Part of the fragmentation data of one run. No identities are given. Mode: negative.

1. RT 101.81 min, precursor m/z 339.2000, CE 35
169.9842 2
182.9255 100
184.0246 79
185.0385 6
197.0253 5
239.2663 4
267.2259 2
275.3203 15
293.1721 3
294.2797 5
295.2881 53
321.2328 41
323.3162 3

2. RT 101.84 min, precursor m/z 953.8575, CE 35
699.6705 80
937.8296 100

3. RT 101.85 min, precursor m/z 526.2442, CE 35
364.3977 2
381.3399 5
382.3900 4
395.4023 2
410.4495 2
423.2826 5
428.6505 3
436.1852 3
438.4488 5
441.0946 3
445.5182 5
446.4551 4
451.5206 6
452.6612 2
463.4985 32
464.5093 17
465.4767 38
466.4309 13
467.5718 8
479.5804 18
480.3563 9
481.5887 19
483.3137 5
484.3524 3
489.5018 11
490.3517 4
507.3995 100
508.4835 65
509.2800 35
510.2086 4

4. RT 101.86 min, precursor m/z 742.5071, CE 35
412.2685 100
723.3434 2
724.4982 12

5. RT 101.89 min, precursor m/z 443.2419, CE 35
165.0976 3
177.0766 4
213.0617 3
241.3002 4
242.9267 6
267.1581 4
269.2047 4
280.9828 3
283.3049 3
292.9938 25
309.7677 5
311.2895 5
337.3449 3
341.1864 3
353.3386 13
355.3498 15
365.1650 6
369.3626 9
371.1834 5
374.2917 3
381.3410 21
382.3570 20
385.1726 7
387.4210 43
388.3549 4
389.4549 13
395.3352 5
396.7728 7
399.3801 38
401.2672 3
407.4147 13
409.1711 4
412.7804 7
424.3536 11
425.3682 100
427.3177 4

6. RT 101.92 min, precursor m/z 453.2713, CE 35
391.4260 24
393.4183 3
395.3413 7
407.2809 100
408.3490 4
417.2923 2
435.3945 40

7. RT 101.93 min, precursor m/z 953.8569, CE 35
699.6322 26
700.6233 61
701.2444 4
895.9470 2
938.3683 22
939.0185 100

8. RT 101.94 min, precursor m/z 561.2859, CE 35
175.0552 11
177.1439 6
179.1917 22
191.1552 6
229.2076 8
231.1550 9
241.2624 7
305.3673 4
326.2588 14
337.3430 19
353.3057 14
355.4241 86
365.2386 24
370.3214 89
371.3590 45
381.2358 10
383.2361 66
393.2987 5
419.4559 4
421.3969 5
449.4855 6
455.0552 9
497.4860 11
499.4767 15
500.6125 4
501.5521 9
503.3060 6
514.6716 11
515.4077 4
516.9650 18
517.6554 22
519.6129 4
525.3848 10
533.5159 13
542.5095 26
543.3788 100

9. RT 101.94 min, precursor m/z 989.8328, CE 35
560.5490 27
641.4755 17
691.3840 6
731.4250 8
765.1700 18
789.6743 27
823.8469 26
829.2474 15
893.1409 49
929.6544 100
945.4449 81
946.9547 21
951.6365 12
955.1670 17
970.1033 41
971.7332 72

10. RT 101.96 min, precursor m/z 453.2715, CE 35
389.4432 2
391.4487 17
393.1859 3
395.4386 6
407.3440 100
409.4746 10
417.3891 2
435.3086 31

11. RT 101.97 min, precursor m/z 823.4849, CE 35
289.3254 53
479.2839 8
507.6558 9
508.3236 8
525.2806 20
606.9454 7
621.5930 19
622.5719 7
637.4519 8
651.0277 7
653.4272 7
663.4106 7
669.8295 7
679.2388 17
692.9590 13
695.1089 8
717.1517 8
719.2173 9
720.6476 7
747.8570 13
759.1649 8
760.9717 13
762.5425 34
763.4818 9
764.5483 7
765.6209 10
777.3369 77
778.9898 16
786.5669 46
787.4871 70
788.6376 12
789.5370 9
790.6808 11
804.6965 100
805.6038 78
818.5036 6

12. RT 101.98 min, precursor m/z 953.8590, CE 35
699.6148 18
700.6000 50
938.2097 2
938.9111 100

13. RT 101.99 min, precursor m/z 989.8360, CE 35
333.9100 33
663.6752 33
713.5137 18
735.1887 35
737.6339 31
759.4761 16
784.7444 54
789.7207 57
795.1377 12
817.4724 20
841.4041 43
843.8887 13
884.5637 23
889.7931 12
927.7556 11
929.8999 43
945.5610 58
953.9529 18
955.5564 18
959.9307 13
971.6136 100

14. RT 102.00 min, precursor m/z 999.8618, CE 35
609.5813 15
758.8748 8
803.1057 11
895.2197 7
913.2131 5
962.5757 4
982.5836 100
983.6721 75
985.7080 9

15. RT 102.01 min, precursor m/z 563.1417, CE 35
269.1539 100
311.1552 3
431.1550 17
443.2967 4
501.5204 2
503.5192 3
518.6104 3
519.5500 10
545.5073 9

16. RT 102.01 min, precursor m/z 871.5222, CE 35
415.3172 7
423.7507 7
427.2657 16
465.4772 7
468.4305 7
505.0265 6
520.3157 10
541.0162 10
549.7311 7
571.1189 6
573.1817 8
577.7422 13
591.3448 12
596.7943 11
669.3329 7
685.7530 6
707.4440 67
725.5107 100
743.4890 11
763.7064 10
777.4697 7
789.0295 11
791.8212 17
793.0893 10
793.9131 7
799.8265 10
810.6022 8
813.6743 10
824.8195 13
826.9564 43
827.6662 67
833.7834 12
850.9813 10
852.7872 26
853.5296 31
854.1880 11

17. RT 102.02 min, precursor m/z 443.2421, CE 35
243.0241 7
254.8077 5
269.1877 8
271.1088 15
283.2269 11
286.8871 5
293.0314 29
295.3644 5
311.2556 7
313.2310 7
327.2615 5
329.3310 6
341.3777 6
343.3181 6
345.1635 5
355.3612 10
363.2329 5
367.8310 12
373.9781 6
380.4119 8
381.3758 26
382.3003 26
383.3967 35
385.3278 10
387.2819 54
389.2268 17
391.3792 5
396.7290 15
397.4342 10
399.2767 51
407.3528 27
409.4557 8
413.3405 7
415.3183 14
425.4289 100
427.0982 6

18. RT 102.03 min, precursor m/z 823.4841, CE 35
251.2423 33
289.1613 12
307.0573 16
338.8056 13
422.3792 16
523.4741 12
525.1830 20
593.9050 16
595.6247 14
633.4518 14
663.5135 17
665.6671 11
679.1127 15
705.4393 23
718.9207 18
719.6932 22
733.8781 12
737.2444 11
747.4261 26
748.7092 13
759.3238 29
761.1257 11
762.2510 32
763.6758 51
765.0737 11
765.7962 14
776.9946 53
777.6732 27
779.1760 32
779.9771 13
786.6715 17
787.5577 68
791.6163 11
803.1938 22
805.1576 100
806.2331 19

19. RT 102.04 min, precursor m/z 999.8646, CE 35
522.2042 9
549.3679 5
670.4901 14
698.5285 5
729.7158 7
828.7716 39
865.7832 10
866.6619 15
909.5288 4
946.5077 18
980.7303 6
982.5265 100
983.4951 52
984.1766 11

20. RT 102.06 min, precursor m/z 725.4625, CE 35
285.1616 14
311.3484 6
381.3979 4
393.2104 4
413.3238 12
431.4398 13
445.4564 3
457.2288 3
466.6739 3
495.4994 3
555.3187 3
579.4070 100
592.8890 17
613.0225 8
623.4329 4
636.4389 4
639.4730 9
640.9648 25
649.7385 6
653.4393 3
657.0869 3
658.8625 3
662.2199 4
663.1747 6
664.7670 6
665.6840 6
667.2304 4
679.2602 5
680.3346 6
681.5170 8
682.8413 5
689.6755 6
691.3434 5
705.2197 9
706.6102 34
707.5563 22

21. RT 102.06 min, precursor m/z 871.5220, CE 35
339.1088 3
392.8119 3
397.7475 5
401.3835 7
481.2360 3
510.9563 2
537.5930 3
561.6096 2
565.5590 5
600.2037 4
617.3881 3
622.2119 3
647.2355 4
655.5725 5
661.4515 3
689.4047 2
691.1554 5
707.5447 100
725.4420 69
741.2036 2
751.4440 4
767.2559 5
773.8339 5
774.7916 3
783.5413 10
792.4268 3
799.7089 10
806.9111 3
809.8169 5
811.7155 18
812.8955 10
827.3846 54
835.6502 6
840.4590 3
852.6104 4
853.4376 26

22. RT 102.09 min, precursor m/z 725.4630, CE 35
267.1666 3
285.2485 9
343.1452 3
413.2227 10
431.3361 15
442.9187 2
509.5086 3
553.4730 4
561.2593 3
579.5124 100
593.0499 5
609.4453 2
613.1214 4
622.1221 3
636.6757 2
637.5351 2
639.6666 7
640.9881 11
647.7726 5
653.4346 3
662.6717 3
663.5915 3
664.6959 6
665.4226 8
666.4200 2
667.3577 2
671.3607 3
678.9354 6
680.6398 7
681.5219 11
688.4857 3
689.4767 5
705.0620 2
706.0142 4
706.6420 20
707.4769 27

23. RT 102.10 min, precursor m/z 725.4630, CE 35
267.3116 3
285.2277 11
286.1463 5
312.3474 4
369.3123 2
413.3448 15
414.3880 5
431.3253 22
432.3187 5
454.1996 3
481.4966 3
523.6507 3
553.3703 4
561.2139 4
562.4955 3
563.5570 2
569.3333 3
577.2971 4
579.4891 100
580.5414 39
602.1819 2
617.3968 3
637.7592 3
641.8254 3
663.6661 3
665.6465 4
666.7359 2
667.4984 3
679.6680 3
681.6329 3
682.5480 3
691.7232 4
707.4826 33
708.4486 24
711.6014 4

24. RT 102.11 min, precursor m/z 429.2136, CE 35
142.8921 3
143.9743 12
158.8492 19
159.8329 6
160.8718 11
161.8521 8
175.8765 10
176.9723 9
339.2660 3
343.2574 2
367.2312 4
368.3268 3
385.4344 2
393.2383 17
394.3828 5
396.1846 11
401.1307 2
409.1096 2
410.4961 36
411.2978 100
412.4416 3
413.4945 3
414.3907 24

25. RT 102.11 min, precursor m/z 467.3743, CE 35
405.4390 24
421.4189 8
423.3881 14
431.4081 7
449.3399 100
450.2734 17
451.2584 3

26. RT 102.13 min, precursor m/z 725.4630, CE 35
267.3322 4
285.3566 10
311.3716 5
413.4835 8
431.3624 13
537.1426 3
561.5547 2
579.4084 100
580.4561 30
642.0933 2
665.5140 6
666.5914 4
681.5783 6
707.0406 5
707.6560 19
708.5889 9

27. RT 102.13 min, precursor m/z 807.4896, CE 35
407.3703 6
437.4677 6
463.5540 6
465.5411 6
531.3867 7
535.3091 8
549.6371 9
563.5305 6
591.7606 8
593.6247 7
635.7897 10
647.1282 11
651.0482 9
654.6512 7
661.6247 12
663.7640 8
691.6000 14
715.8950 6
719.7348 17
727.4876 6
735.7267 6
741.1229 10
744.9966 20
746.0206 9
746.8677 21
747.6532 46
748.5910 16
749.5302 20
760.7720 38
761.4434 58
763.8027 12
771.5382 9
772.7275 7
788.0345 10
788.6659 60
789.6075 100

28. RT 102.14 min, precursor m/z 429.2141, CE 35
158.8957 15
159.9001 2
160.9534 9
162.0168 6
175.9511 10
176.9445 8
342.9636 2
354.3488 2
355.3417 3
368.1186 3
369.1842 4
382.3452 2
393.2904 16
396.3349 12
398.2750 3
399.2461 3
409.4634 5
411.2635 100
414.2030 22

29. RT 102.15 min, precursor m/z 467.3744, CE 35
405.4962 20
421.4738 7
423.4481 10
431.5147 8
449.3173 100
450.3278 20
451.2973 3

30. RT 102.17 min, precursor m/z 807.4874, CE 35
277.3212 8
330.9151 6
369.6885 9
450.8885 6
477.0807 7
479.6727 8
509.7579 6
521.4728 8
533.1382 6
537.9007 6
551.3857 15
565.3775 10
603.4672 7
619.8378 10
675.5475 12
679.4933 12
702.9191 6
703.6010 7
705.3842 12
710.2273 6
719.1797 10
742.7778 10
744.6978 13
745.8680 16
746.8056 29
747.6780 24
749.6971 8
761.4201 38
762.8382 36
763.7457 17
771.6022 22
774.1892 7
778.5115 11
787.2236 12
788.7624 54
789.6204 100

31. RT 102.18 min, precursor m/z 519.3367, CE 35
265.0786 16
266.0760 3
463.4276 4
465.3029 4
473.3927 2
475.3421 36
476.3246 12
477.4252 2
501.3839 100
502.3853 35
503.3942 41
504.4044 16

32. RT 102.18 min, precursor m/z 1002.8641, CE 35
337.0073 30
350.1571 50
530.8500 18
650.3435 49
688.5912 30
693.8884 59
726.9416 15
758.7915 15
773.7654 50
855.2473 47
944.1876 73
961.9972 23
967.8669 61
984.4445 96
985.7117 100

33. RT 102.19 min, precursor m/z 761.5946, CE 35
247.1796 5
252.7763 6
291.2928 9
382.2783 4
453.7567 4
479.1160 4
493.3452 4
507.3338 18
508.2520 12
529.2138 4
549.8291 6
569.3922 4
595.3251 5
631.1686 5
637.6053 4
661.5876 5
663.6614 4
675.1249 4
676.0246 4
687.9905 4
699.7900 20
703.6279 15
715.6950 24
716.9128 9
717.7819 31
720.3393 4
725.6417 18
726.5472 5
731.0681 4
741.0607 24
742.1177 5
743.0054 15
743.7601 100
744.6358 9
745.4976 18
746.5998 11

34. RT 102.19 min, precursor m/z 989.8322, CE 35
348.1831 93
381.3822 35
439.4231 71
549.2228 29
660.2587 44
678.0852 59
721.8317 18
775.6686 16
791.6130 100
815.7542 45
848.0354 29
901.0774 28
915.5012 26
929.8599 61
946.2390 15
973.7963 24
981.5464 33

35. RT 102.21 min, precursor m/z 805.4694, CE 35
405.0726 3
474.2860 2
549.3179 3
577.4058 2
617.0572 2
713.5603 5
715.6548 3
716.7576 2
729.5661 3
742.8699 3
743.8629 5
745.5347 7
747.2273 3
747.8711 4
758.3901 11
759.4370 100
760.8182 10
761.6235 9
777.0430 3
786.7545 13
787.7459 24

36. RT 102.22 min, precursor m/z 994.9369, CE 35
469.1227 5
592.3292 3
639.4937 3
712.4487 3
739.2025 9
751.7607 7
792.6024 3
906.4967 3
918.5791 7
932.8577 5
934.8738 4
941.1647 5
950.5984 8
976.4819 100
977.2305 8

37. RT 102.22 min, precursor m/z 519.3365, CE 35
265.1244 16
266.1093 3
463.5036 4
465.4900 4
475.3104 38
476.3973 11
477.4786 2
501.3348 100
502.4080 40
503.3972 43
504.4186 17

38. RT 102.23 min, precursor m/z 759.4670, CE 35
249.3082 22
273.3133 2
291.2720 100
413.2606 4
485.2083 3
509.2526 27
527.2819 24
654.9734 4
684.4584 2
695.0674 3
698.8557 3
699.8375 2
702.5546 4
712.6439 25
713.6185 23
714.6299 4
715.6860 8
741.5540 7

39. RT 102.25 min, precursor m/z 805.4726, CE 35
475.0146 3
507.7424 4
523.6710 2
590.0989 4
595.1095 3
607.9677 4
619.6401 3
633.6026 2
675.8271 4
689.5798 4
693.5755 3
707.6257 2
712.5987 2
717.7698 4
727.6276 3
730.2493 2
731.6497 5
742.7099 5
743.7501 9
745.6539 7
746.4102 6
759.3055 100
760.0695 3
760.8122 6
761.8326 13
775.6776 5
776.4040 4
777.5357 6
786.6839 20
787.6378 38

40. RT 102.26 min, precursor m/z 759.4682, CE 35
249.3030 17
291.3287 100
413.3504 3
509.3209 22
523.4688 4
527.1841 27
655.0699 2
663.3215 2
712.3914 8
713.3435 8
714.5752 4
715.6609 5
741.1840 7

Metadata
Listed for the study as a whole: Petroselinum crispum, blank sample
MS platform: LTQ-FT (Thermo Fisher Scientific)
Sample: cultivar: Paramount; treatment: greenhouse grown, 15N labeled; organism: Petroselinum crispum
Title: LC-MS analysis of parsley
